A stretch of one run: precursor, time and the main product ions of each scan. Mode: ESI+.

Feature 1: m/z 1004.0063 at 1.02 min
277.3395 : 10%
278.7365 : 9%
711.7553 : 8%
725.7503 : 12%
732.7531 : 15%
768.6465 : 17%
812.1502 : 16%
869.7098 : 16%
888.5867 : 13%
888.7706 : 12%
889.7973 : 18%
909.5498 : 18%
943.5515 : 7%
943.9913 : 100%
944.6705 : 10%
944.9660 : 29%
945.0078 : 24%
945.5297 : 4%
946.0257 : 12%
990.9788 : 12%

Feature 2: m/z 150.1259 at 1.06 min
91.0533 : 10%
92.8976 : 7%
104.0476 : 11%
108.0812 : 9%
108.0957 : 6%
108.9083 : 5%
113.0087 : 9%
115.9665 : 12%
116.9294 : 14%
120.0798 : 17%
120.9395 : 11%
122.0939 : 9%
131.0755 : 10%
134.0975 : 60%
134.9453 : 7%
135.1041 : 100%
136.1127 : 10%
136.9735 : 7%
139.0872 : 4%
141.9702 : 9%

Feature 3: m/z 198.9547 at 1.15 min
92.9531 : 23%
96.9440 : 36%
113.9674 : 28%
116.9307 : 28%
117.9379 : 16%
120.9372 : 15%
121.9526 : 27%
122.9481 : 70%
125.9944 : 24%
134.9409 : 26%
136.9593 : 20%
138.9598 : 58%
139.9502 : 20%
140.9582 : 60%
141.9581 : 23%
149.0370 : 19%
153.0162 : 28%
156.9600 : 100%
157.9620 : 25%
158.9689 : 91%
160.9122 : 22%
160.9703 : 23%
168.9628 : 18%
169.1310 : 17%
170.9658 : 23%
172.9911 : 17%
174.9724 : 90%
175.8349 : 9%
175.9702 : 25%
176.9882 : 39%
178.9495 : 22%
178.9921 : 24%
180.9277 : 23%
194.9878 : 41%
195.9087 : 26%
196.9044 : 12%

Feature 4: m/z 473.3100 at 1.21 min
167.0540 : 19%
200.0625 : 61%
202.0581 : 20%
207.0679 : 13%
223.0604 : 12%
223.8934 : 18%
225.0862 : 5%
268.1077 : 14%
269.1254 : 16%
288.8783 : 16%
298.9464 : 19%
336.1797 : 14%
352.0459 : 15%
367.8802 : 21%
377.8918 : 17%
378.9061 : 10%
382.8484 : 19%
383.2924 : 19%
383.4132 : 12%
397.4594 : 22%
398.7380 : 8%
403.7690 : 12%
405.2620 : 10%
411.1042 : 5%
413.2879 : 21%
473.3084 : 100%

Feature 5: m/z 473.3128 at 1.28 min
110.1120 : 14%
117.9963 : 11%
133.0538 : 14%
183.8736 : 14%
200.0617 : 23%
207.0697 : 20%
210.1305 : 10%
217.0615 : 15%
223.0602 : 18%
225.0713 : 17%
255.2156 : 13%
270.1222 : 16%
276.0783 : 11%
281.1341 : 10%
282.8787 : 25%
292.9074 : 11%
295.0947 : 10%
303.8562 : 18%
312.9077 : 10%
339.3691 : 17%
340.9474 : 19%
349.3402 : 16%
356.8741 : 17%
357.8840 : 21%
359.3010 : 19%
360.8683 : 19%
364.8754 : 20%
367.3811 : 11%
375.8558 : 20%
387.8491 : 14%
390.8060 : 16%
402.3467 : 12%
412.3602 : 14%
414.2659 : 17%
457.9323 : 16%
473.3167 : 100%

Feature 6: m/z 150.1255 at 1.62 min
90.9778 : 14%
93.0722 : 14%
105.0604 : 20%
106.0671 : 15%
107.0758 : 12%
116.9286 : 12%
117.9314 : 14%
120.0790 : 26%
122.0934 : 17%
134.0966 : 100%
134.8273 : 7%
134.9429 : 46%
135.0261 : 6%
135.1040 : 74%
136.1067 : 31%
150.1243 : 31%

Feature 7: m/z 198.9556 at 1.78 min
92.9608 : 10%
96.9597 : 15%
112.9642 : 9%
115.9814 : 8%
116.9310 : 46%
117.9320 : 10%
120.9503 : 7%
122.9478 : 44%
124.9444 : 8%
134.9013 : 9%
134.9498 : 10%
137.9651 : 16%
138.9205 : 12%
138.9538 : 22%
139.9380 : 12%
140.9570 : 24%
141.9679 : 12%
143.1082 : 5%
150.9553 : 6%
152.9523 : 16%
153.9211 : 9%
153.9532 : 11%
154.9524 : 7%
156.9614 : 20%
157.9545 : 10%
158.9691 : 20%
159.9795 : 11%
168.9683 : 9%
174.9726 : 100%
174.9994 : 12%
175.9758 : 13%
176.9801 : 41%
177.9765 : 10%
178.0774 : 7%
178.9749 : 10%
192.9755 : 8%

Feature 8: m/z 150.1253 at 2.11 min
108.0811 : 11%
109.0932 : 9%
118.0611 : 9%
120.0813 : 20%
121.0829 : 10%
122.0164 : 10%
122.0930 : 9%
124.9734 : 11%
132.0799 : 12%
134.0969 : 33%
134.9429 : 6%
135.1048 : 100%
136.1107 : 10%
137.1108 : 9%
150.1244 : 35%

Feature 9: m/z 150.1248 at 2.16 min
95.0700 : 10%
98.9848 : 10%
115.0510 : 8%
115.9557 : 9%
116.9307 : 11%
120.0809 : 10%
122.0956 : 11%
123.9321 : 9%
134.0977 : 36%
135.1043 : 100%
135.1696 : 3%
136.0781 : 4%
136.1123 : 7%
136.9087 : 3%
150.1267 : 20%

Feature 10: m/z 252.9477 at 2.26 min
95.0836 : 22%
99.9863 : 18%
100.9887 : 15%
115.9579 : 16%
117.9984 : 15%
131.0026 : 18%
132.9620 : 16%
146.0011 : 18%
152.9500 : 16%
166.9280 : 15%
168.9163 : 23%
169.9318 : 15%
170.9593 : 21%
173.9243 : 14%
178.9443 : 14%
183.8385 : 15%
183.9708 : 20%
191.0616 : 22%
191.1469 : 27%
192.9285 : 22%
193.9749 : 17%
195.9084 : 19%
199.9181 : 21%
200.9285 : 16%
210.9506 : 16%
213.9229 : 19%
216.9191 : 14%
216.9400 : 18%
217.9346 : 33%
218.9274 : 19%
219.9002 : 23%
228.8942 : 16%
234.9449 : 100%
236.9458 : 45%
243.9416 : 21%
252.9495 : 31%

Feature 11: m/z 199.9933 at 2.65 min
93.0665 : 17%
96.9422 : 14%
97.9756 : 19%
101.9531 : 10%
106.9895 : 14%
114.9548 : 14%
115.9537 : 9%
116.9342 : 16%
120.9505 : 13%
122.9475 : 21%
133.9738 : 19%
134.9506 : 17%
135.0795 : 6%
138.9515 : 43%
140.9581 : 44%
140.9831 : 11%
141.9560 : 9%
142.9571 : 14%
150.9604 : 12%
152.9558 : 18%
155.8979 : 10%
156.9659 : 100%
158.9705 : 49%
159.9663 : 10%
160.9882 : 20%
161.0488 : 5%
164.9285 : 11%
168.9294 : 14%
168.9699 : 12%
174.9783 : 33%
176.9806 : 56%
177.9740 : 12%
186.1232 : 13%
186.9387 : 9%
194.9075 : 14%
195.0048 : 12%

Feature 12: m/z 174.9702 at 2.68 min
99.9734 : 19%
104.0477 : 16%
115.9666 : 17%
116.9361 : 17%
117.9337 : 13%
120.9532 : 19%
121.0227 : 6%
122.9494 : 52%
125.9767 : 14%
134.9447 : 17%
135.0101 : 21%
137.0318 : 18%
138.9512 : 46%
139.9476 : 10%
140.9597 : 48%
141.1841 : 6%
150.9555 : 17%
156.9622 : 100%
158.9670 : 27%
160.0578 : 6%
167.0388 : 12%
168.9165 : 14%

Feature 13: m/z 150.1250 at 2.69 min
91.0538 : 4%
103.0501 : 7%
106.0651 : 7%
107.0732 : 5%
116.9308 : 6%
120.0824 : 22%
122.0979 : 5%
130.1748 : 5%
132.0755 : 3%
134.0957 : 57%
135.1044 : 100%
136.1030 : 6%
136.9409 : 4%
136.9758 : 5%
137.1412 : 3%
147.0998 : 6%
148.1032 : 6%
150.1266 : 16%

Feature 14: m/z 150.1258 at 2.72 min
92.0498 : 5%
93.0722 : 8%
107.0759 : 5%
108.0812 : 7%
115.0553 : 7%
116.9286 : 6%
119.0779 : 6%
120.0792 : 21%
121.0821 : 7%
121.8407 : 4%
132.0800 : 5%
134.0967 : 31%
134.1784 : 3%
134.9532 : 5%
135.1042 : 100%
135.9993 : 3%
136.1095 : 13%
136.1353 : 2%
150.1262 : 21%

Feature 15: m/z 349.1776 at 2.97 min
111.0412 : 46%
117.9963 : 51%
139.0355 : 60%
161.0183 : 57%
170.9620 : 89%
183.8979 : 96%
213.8889 : 91%
216.1155 : 23%
220.0744 : 62%
225.9290 : 100%
230.9009 : 47%
230.9311 : 89%
235.1236 : 32%
255.1011 : 49%
260.9069 : 72%
261.9166 : 99%
270.9078 : 57%
279.0757 : 38%
282.8553 : 52%
286.8591 : 44%
293.9745 : 44%
299.9177 : 70%
304.8909 : 52%
306.9237 : 60%
307.1120 : 51%
320.8870 : 25%
324.8338 : 24%
328.8780 : 54%
335.8805 : 51%

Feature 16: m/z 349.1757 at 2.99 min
123.0762 : 39%
124.0452 : 40%
129.1030 : 49%
140.9169 : 45%
164.9208 : 40%
166.0139 : 55%
167.8885 : 59%
171.0415 : 23%
192.9894 : 57%
193.0171 : 39%
195.0463 : 37%
195.1381 : 38%
199.0187 : 73%
203.9169 : 16%
217.0616 : 43%
220.9108 : 36%
222.0540 : 68%
228.9364 : 38%
232.9407 : 100%
236.9000 : 37%
243.9075 : 59%
249.0755 : 44%
249.8865 : 50%
250.0470 : 40%
251.9135 : 60%
262.9387 : 59%
271.9768 : 36%
272.8933 : 26%
277.9001 : 44%
289.1660 : 52%
290.9659 : 56%
293.9200 : 60%
308.9073 : 51%
312.0986 : 40%
314.8823 : 41%
331.2209 : 22%

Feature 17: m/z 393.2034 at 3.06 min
101.9530 : 51%
126.0525 : 64%
149.0301 : 100%
153.1197 : 45%
195.0351 : 40%
201.9392 : 50%
211.0951 : 41%
220.9225 : 39%
227.1841 : 50%
237.9578 : 50%
242.0925 : 57%
256.8874 : 48%
260.9544 : 52%
261.0380 : 43%
262.8417 : 55%
275.9030 : 49%
281.1341 : 53%
294.8998 : 50%
295.9363 : 49%
306.0595 : 55%
312.3832 : 52%
312.7879 : 52%
312.9111 : 49%
313.2139 : 41%
320.9928 : 50%
322.3777 : 55%
328.9428 : 40%
330.9274 : 43%
334.8963 : 54%
335.9278 : 49%
336.4022 : 45%
340.8591 : 50%
346.8857 : 50%
372.8484 : 64%
386.2124 : 49%
390.8728 : 50%

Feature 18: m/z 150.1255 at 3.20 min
89.9633 : 7%
93.0819 : 7%
94.1120 : 3%
95.0682 : 3%
104.0457 : 5%
107.0862 : 7%
116.9265 : 5%
117.0708 : 6%
118.0677 : 6%
120.0822 : 21%
121.0840 : 4%
133.0907 : 6%
134.0965 : 63%
135.1039 : 100%
136.1073 : 20%
136.1502 : 2%
136.9735 : 4%
137.1113 : 6%
138.9535 : 5%
150.1275 : 20%

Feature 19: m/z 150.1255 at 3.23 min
92.0498 : 10%
93.0665 : 8%
96.9931 : 6%
104.0557 : 6%
106.0613 : 5%
107.0718 : 8%
107.0862 : 4%
108.0799 : 9%
116.9329 : 10%
119.0754 : 8%
119.8694 : 5%
120.0791 : 30%
121.0818 : 6%
122.0253 : 6%
122.0958 : 9%
134.0961 : 61%
134.9429 : 6%
135.0748 : 9%
135.1040 : 100%
135.8299 : 4%
136.1058 : 16%
137.1785 : 4%
148.1759 : 3%

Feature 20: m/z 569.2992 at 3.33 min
166.1369 : 78%
177.8092 : 45%
239.0920 : 48%
289.0779 : 63%
294.9067 : 51%
295.1186 : 100%
298.9774 : 45%
302.8821 : 78%
310.2168 : 36%
311.1253 : 49%
312.1055 : 48%
322.9426 : 79%
328.9609 : 54%
329.1523 : 70%
333.2268 : 51%
340.1504 : 85%
347.7685 : 46%
371.8807 : 67%
382.8835 : 98%
384.3881 : 25%
390.7902 : 87%
392.8821 : 67%
401.8199 : 48%
407.9106 : 33%
408.9241 : 54%
424.8358 : 88%
429.3559 : 85%
443.1853 : 66%
444.8334 : 46%
448.8131 : 67%
448.8848 : 76%
459.8037 : 67%
480.4810 : 67%
486.8097 : 63%
524.2245 : 55%
565.8850 : 42%

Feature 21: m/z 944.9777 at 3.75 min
271.0849 : 36%
277.0979 : 32%
415.1537 : 24%
420.9196 : 41%
457.2514 : 21%
527.2687 : 21%
722.7411 : 49%
757.6462 : 26%
784.7150 : 16%
789.9186 : 29%
791.2065 : 50%
796.7920 : 19%
804.4787 : 21%
833.7314 : 35%
881.2348 : 19%
942.8619 : 31%
942.9903 : 19%
944.9904 : 100%

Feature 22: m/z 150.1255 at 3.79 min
92.0479 : 5%
94.0670 : 6%
104.0160 : 6%
107.0740 : 10%
115.0553 : 4%
117.0578 : 5%
117.0751 : 5%
118.0612 : 3%
118.9777 : 4%
120.0613 : 5%
120.0801 : 15%
121.0906 : 5%
122.0895 : 6%
124.0763 : 2%
133.0930 : 6%
134.0963 : 57%
134.8459 : 4%
134.9407 : 4%
135.1046 : 100%
136.1073 : 32%
136.9246 : 2%
137.0574 : 2%
137.1203 : 2%
148.1129 : 6%
150.1260 : 15%

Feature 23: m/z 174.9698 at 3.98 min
104.0639 : 17%
115.9708 : 19%
116.9274 : 20%
118.9235 : 20%
119.0820 : 17%
120.9483 : 13%
122.9487 : 100%
123.9588 : 14%
134.9418 : 30%
136.0852 : 16%
138.9510 : 17%
140.9625 : 32%
150.9505 : 13%
152.9465 : 12%
156.9637 : 44%
157.9597 : 20%
158.9745 : 23%
163.9638 : 18%
166.9590 : 18%
168.9682 : 16%
171.0988 : 14%
173.1013 : 9%

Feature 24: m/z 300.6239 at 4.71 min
110.9742 : 57%
125.1025 : 62%
133.1054 : 69%
141.1485 : 76%
150.9750 : 92%
163.1188 : 65%
174.0767 : 67%
179.1441 : 61%
183.0731 : 67%
189.9218 : 74%
200.0871 : 66%
203.0511 : 60%
217.0880 : 77%
222.1421 : 58%
223.0844 : 57%
230.9282 : 67%
231.1127 : 72%
234.1028 : 63%
235.1280 : 74%
238.9395 : 59%
240.1458 : 81%
243.1072 : 61%
244.1267 : 60%
246.1568 : 80%
253.1387 : 100%
254.1327 : 58%
254.2025 : 60%
254.9138 : 62%
276.0851 : 60%
280.9441 : 66%

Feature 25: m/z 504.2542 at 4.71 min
121.0993 : 14%
176.9532 : 12%
196.0706 : 15%
212.0419 : 10%
239.0861 : 9%
247.1727 : 13%
255.1172 : 16%
265.1151 : 9%
267.0922 : 12%
277.1178 : 11%
333.1544 : 13%
333.2016 : 10%
334.1031 : 10%
346.3450 : 20%
360.0032 : 13%
363.3149 : 9%
364.9174 : 14%
369.8842 : 17%
388.7317 : 17%
390.8889 : 10%
390.9951 : 9%
391.1368 : 12%
412.2877 : 10%
424.2661 : 15%
433.2206 : 16%
438.8183 : 13%
447.2215 : 16%
448.8391 : 18%
449.0706 : 15%
471.0529 : 13%
483.1417 : 14%
486.2389 : 10%
487.2625 : 17%
488.3042 : 12%
502.4494 : 16%
504.2603 : 100%

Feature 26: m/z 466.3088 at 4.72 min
107.0872 : 16%
123.0409 : 13%
131.0854 : 13%
143.0845 : 12%
147.1159 : 22%
158.0826 : 61%
173.1325 : 19%
185.1283 : 32%
187.1139 : 12%
199.1491 : 28%
209.1340 : 37%
211.1559 : 18%
212.1251 : 13%
212.1559 : 11%
213.1242 : 12%
213.1664 : 46%
215.1752 : 20%
225.1658 : 20%
227.1414 : 68%
227.1801 : 29%
237.1592 : 12%
241.1593 : 11%
241.1966 : 11%
250.1918 : 11%
255.1724 : 13%
263.1808 : 18%
295.2416 : 21%
310.2520 : 12%
318.2073 : 12%
319.2426 : 67%
320.2427 : 33%
337.2535 : 100%
338.2541 : 43%
394.2801 : 12%
412.2829 : 73%
413.2909 : 39%

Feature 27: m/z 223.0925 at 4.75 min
98.0702 : 10%
101.9499 : 24%
103.9441 : 8%
116.9300 : 15%
119.0798 : 12%
121.0227 : 11%
121.0370 : 10%
121.9638 : 3%
126.9637 : 7%
128.9854 : 8%
134.9423 : 13%
137.0271 : 11%
138.9534 : 11%
140.9547 : 9%
149.0238 : 100%
149.8084 : 4%
150.0239 : 21%
151.0239 : 8%
152.9510 : 7%
153.9484 : 11%
156.9433 : 7%
157.0979 : 10%
162.9409 : 7%
164.9847 : 10%
176.8897 : 7%
180.9415 : 9%
184.0870 : 7%
188.9385 : 14%
188.9740 : 11%
191.9182 : 13%

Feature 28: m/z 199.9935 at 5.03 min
101.9516 : 26%
102.9462 : 14%
113.9607 : 17%
122.9478 : 94%
123.9455 : 9%
124.9512 : 14%
134.9199 : 16%
134.9546 : 12%
136.9386 : 13%
137.0970 : 14%
138.9487 : 17%
139.9570 : 15%
140.9597 : 100%
142.9512 : 14%
149.9058 : 14%
150.9567 : 31%
155.9725 : 15%
156.9637 : 17%
157.9633 : 11%
158.9714 : 56%
160.8846 : 11%
168.9714 : 34%
169.9605 : 17%
170.9583 : 15%
174.9837 : 14%
175.9751 : 16%
176.9844 : 48%
178.9870 : 18%
182.9870 : 15%
183.0328 : 15%
192.9852 : 20%

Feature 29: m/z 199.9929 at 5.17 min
98.0701 : 6%
101.9490 : 19%
104.9488 : 13%
114.0902 : 14%
114.9442 : 10%
116.9333 : 12%
116.9759 : 4%
120.9503 : 12%
122.9487 : 63%
134.9729 : 5%
135.1487 : 17%
135.9063 : 12%
136.9408 : 9%
138.9512 : 100%
140.8601 : 7%
140.8766 : 8%
140.9606 : 12%
142.9511 : 14%
152.0675 : 14%
156.9680 : 9%
157.9570 : 15%
158.9700 : 52%
160.9627 : 9%
166.9613 : 16%
174.9799 : 15%
176.9798 : 19%
185.1008 : 7%
194.9128 : 9%
195.0845 : 4%

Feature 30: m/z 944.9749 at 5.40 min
107.9634 : 55%
120.0766 : 45%
123.0785 : 46%
212.0913 : 60%
226.1867 : 61%
243.9327 : 32%
337.8900 : 24%
367.0842 : 53%
469.1159 : 27%
506.3989 : 30%
539.9342 : 31%
670.6924 : 46%
690.0287 : 52%
729.7729 : 43%
733.4442 : 34%
772.8858 : 46%
773.7270 : 48%
792.6465 : 49%
828.8661 : 37%
860.7374 : 38%
941.2927 : 30%
944.9875 : 100%

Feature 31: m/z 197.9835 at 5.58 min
97.9657 : 15%
101.9470 : 13%
120.9570 : 11%
122.9491 : 28%
126.9793 : 15%
134.9436 : 21%
138.9537 : 41%
140.9607 : 39%
147.9676 : 17%
148.9788 : 17%
150.9554 : 13%
152.9523 : 12%
156.9632 : 30%
156.9870 : 22%
157.0330 : 5%
157.9646 : 15%
158.9686 : 37%
174.9730 : 100%
176.9820 : 16%
192.9839 : 23%
193.0502 : 12%
195.9089 : 18%

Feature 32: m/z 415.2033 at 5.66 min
63.0796 : 7%
104.0595 : 9%
105.0712 : 24%
106.0589 : 7%
107.0878 : 20%
107.9632 : 9%
108.0841 : 9%
109.0412 : 12%
119.0853 : 100%
120.0908 : 27%
127.0354 : 7%
131.0823 : 9%
133.0768 : 8%
135.0797 : 31%
136.0851 : 7%
139.0097 : 7%
139.1082 : 9%
189.0177 : 7%
190.0891 : 10%
191.1414 : 6%
224.9071 : 7%
269.0145 : 7%
279.0591 : 6%
279.1954 : 7%
283.1265 : 11%
285.1124 : 9%
293.1050 : 8%
303.8701 : 8%
317.1500 : 9%
325.1351 : 8%
346.9006 : 7%
371.8846 : 7%
372.8768 : 11%
373.8984 : 7%
397.1977 : 9%
415.2021 : 7%

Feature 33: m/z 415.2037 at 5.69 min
91.0538 : 11%
107.0861 : 22%
107.9632 : 16%
119.0852 : 100%
120.0908 : 16%
125.0958 : 11%
129.0509 : 23%
135.0819 : 27%
137.0619 : 18%
151.0776 : 14%
153.0926 : 27%
173.0959 : 11%
173.1355 : 10%
187.1127 : 12%
189.0122 : 16%
224.0960 : 14%
229.0478 : 14%
233.0803 : 12%
242.9790 : 11%
243.1310 : 11%
252.1314 : 10%
273.0312 : 11%
277.1673 : 12%
290.9012 : 12%
301.1113 : 12%
310.8937 : 13%
317.8770 : 11%
328.8527 : 11%
329.8748 : 10%
338.9183 : 13%
347.1861 : 10%
349.1877 : 10%
351.9750 : 13%
352.8754 : 11%
354.8896 : 16%
389.8780 : 11%

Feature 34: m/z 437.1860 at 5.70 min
152.9819 : 8%
164.0758 : 10%
169.0509 : 14%
177.9128 : 10%
191.1139 : 8%
194.9518 : 10%
195.0602 : 10%
195.0963 : 8%
207.0636 : 8%
209.0875 : 11%
219.0246 : 13%
235.0351 : 11%
235.1297 : 9%
237.1821 : 9%
243.1000 : 12%
279.1156 : 11%
281.1342 : 8%
297.1654 : 10%
298.9052 : 8%
303.1203 : 16%
315.1613 : 8%
318.9246 : 10%
330.9095 : 9%
331.1194 : 7%
340.8336 : 9%
347.2158 : 12%
351.2175 : 8%
353.8706 : 9%
354.0616 : 12%
365.8417 : 10%
379.1674 : 8%
409.1979 : 9%
418.9373 : 10%
433.0671 : 10%
435.2401 : 8%
437.1923 : 100%

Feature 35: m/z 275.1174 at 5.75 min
110.9721 : 29%
111.0224 : 18%
112.9928 : 23%
117.0148 : 16%
117.9964 : 16%
121.1015 : 20%
131.0015 : 100%
140.1148 : 18%
140.9864 : 15%
145.0600 : 16%
155.0343 : 22%
156.0360 : 38%
158.9963 : 25%
159.0471 : 15%
163.0679 : 20%
165.0494 : 20%
167.0289 : 17%
167.0824 : 17%
177.0009 : 18%
179.1041 : 22%
180.9493 : 15%
182.1050 : 18%
183.1162 : 17%
195.0214 : 16%
203.1021 : 15%
204.9983 : 22%
210.9547 : 18%
212.9470 : 17%
213.0342 : 16%
215.0111 : 16%
215.0549 : 17%
221.9325 : 17%
227.0233 : 15%
235.0352 : 16%
248.1248 : 16%
252.0810 : 20%

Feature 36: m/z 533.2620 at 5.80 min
113.0573 : 57%
123.0475 : 62%
134.9984 : 62%
171.0154 : 66%
179.1094 : 53%
184.0464 : 68%
189.1217 : 60%
207.1123 : 60%
212.1026 : 67%
219.1424 : 53%
228.0339 : 55%
235.1327 : 57%
251.0928 : 61%
272.0424 : 56%
275.1697 : 100%
276.1285 : 57%
277.1806 : 63%
287.1997 : 68%
291.1288 : 52%
297.0604 : 71%
307.1259 : 64%
321.1034 : 54%
323.1716 : 52%
325.9970 : 57%
331.0144 : 59%
331.1593 : 61%
333.1978 : 87%
333.2922 : 59%
345.1866 : 54%
371.2210 : 90%
386.0287 : 75%
401.8838 : 68%
433.9415 : 70%
448.3285 : 76%
461.2691 : 66%
515.2593 : 55%

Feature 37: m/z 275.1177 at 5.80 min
91.0538 : 15%
98.9749 : 15%
99.9872 : 21%
105.0733 : 14%
106.0773 : 14%
107.0820 : 17%
109.1077 : 16%
110.9721 : 13%
111.0517 : 14%
119.0862 : 15%
123.1137 : 14%
124.0340 : 14%
125.0134 : 14%
126.0302 : 19%
126.0548 : 21%
131.0036 : 100%
133.0286 : 15%
134.9429 : 13%
134.9892 : 16%
145.1007 : 13%
146.1118 : 13%
147.0298 : 16%
149.0118 : 32%
150.0130 : 13%
153.0089 : 15%
153.1370 : 12%
156.0344 : 33%
158.9893 : 15%
166.0805 : 16%
170.9609 : 15%
183.1188 : 16%
188.9657 : 15%
203.0226 : 16%
212.9273 : 14%
214.9118 : 13%
273.1596 : 16%

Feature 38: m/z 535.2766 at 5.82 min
104.1111 : 35%
132.1028 : 64%
135.0032 : 29%
166.0677 : 31%
178.1073 : 28%
193.0833 : 31%
203.0566 : 50%
208.1446 : 31%
209.1104 : 31%
237.1021 : 25%
239.0951 : 26%
259.0739 : 26%
262.9192 : 27%
275.1498 : 33%
318.1324 : 28%
319.1449 : 36%
321.1390 : 27%
323.1786 : 33%
328.8923 : 33%
337.8895 : 31%
344.8833 : 31%
345.0533 : 40%
347.1823 : 25%
358.0006 : 25%
391.1876 : 33%
392.9175 : 44%
401.1618 : 30%
403.9050 : 30%
405.1819 : 33%
414.7925 : 28%
419.2020 : 33%
420.3804 : 47%
445.1693 : 28%
477.2321 : 29%
492.3625 : 31%
533.2772 : 100%

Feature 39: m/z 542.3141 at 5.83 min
104.1089 : 22%
110.0598 : 12%
124.9987 : 23%
131.0891 : 17%
143.0868 : 15%
166.0615 : 11%
184.0729 : 100%
185.0795 : 23%
204.0845 : 16%
228.9303 : 15%
236.1714 : 13%
289.8668 : 12%
298.1212 : 12%
302.9686 : 13%
337.1071 : 11%
351.1838 : 11%
354.2075 : 11%
388.4685 : 14%
396.4760 : 13%
406.0637 : 15%
406.8541 : 11%
410.3943 : 11%
424.9753 : 12%
433.9040 : 14%
435.4683 : 14%
441.2476 : 12%
442.0381 : 12%
442.4890 : 17%
451.4774 : 13%
451.9977 : 13%
452.5013 : 11%
480.4722 : 20%
483.3163 : 11%
509.9153 : 13%
524.3019 : 13%
540.3820 : 12%

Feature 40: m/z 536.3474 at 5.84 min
101.0608 : 12%
104.1075 : 100%
117.0707 : 10%
118.9776 : 9%
132.1014 : 28%
137.0573 : 12%
147.1166 : 9%
159.0018 : 10%
178.1066 : 10%
179.1094 : 10%
191.0644 : 9%
199.0636 : 10%
219.1424 : 12%
223.1615 : 10%
252.1440 : 9%
265.1052 : 9%
277.1772 : 12%
280.1006 : 10%
293.1356 : 10%
294.2407 : 10%
325.1567 : 11%
347.1750 : 12%
370.3051 : 10%
377.1727 : 12%
395.2130 : 9%
395.3356 : 11%
423.8520 : 11%
439.8609 : 13%
449.2138 : 13%
457.2553 : 10%
482.2669 : 11%
492.3538 : 12%
505.1271 : 10%
518.3720 : 10%
533.2664 : 15%
534.2837 : 11%

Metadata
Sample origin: Acropora yongei
MS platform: maXis
Preparation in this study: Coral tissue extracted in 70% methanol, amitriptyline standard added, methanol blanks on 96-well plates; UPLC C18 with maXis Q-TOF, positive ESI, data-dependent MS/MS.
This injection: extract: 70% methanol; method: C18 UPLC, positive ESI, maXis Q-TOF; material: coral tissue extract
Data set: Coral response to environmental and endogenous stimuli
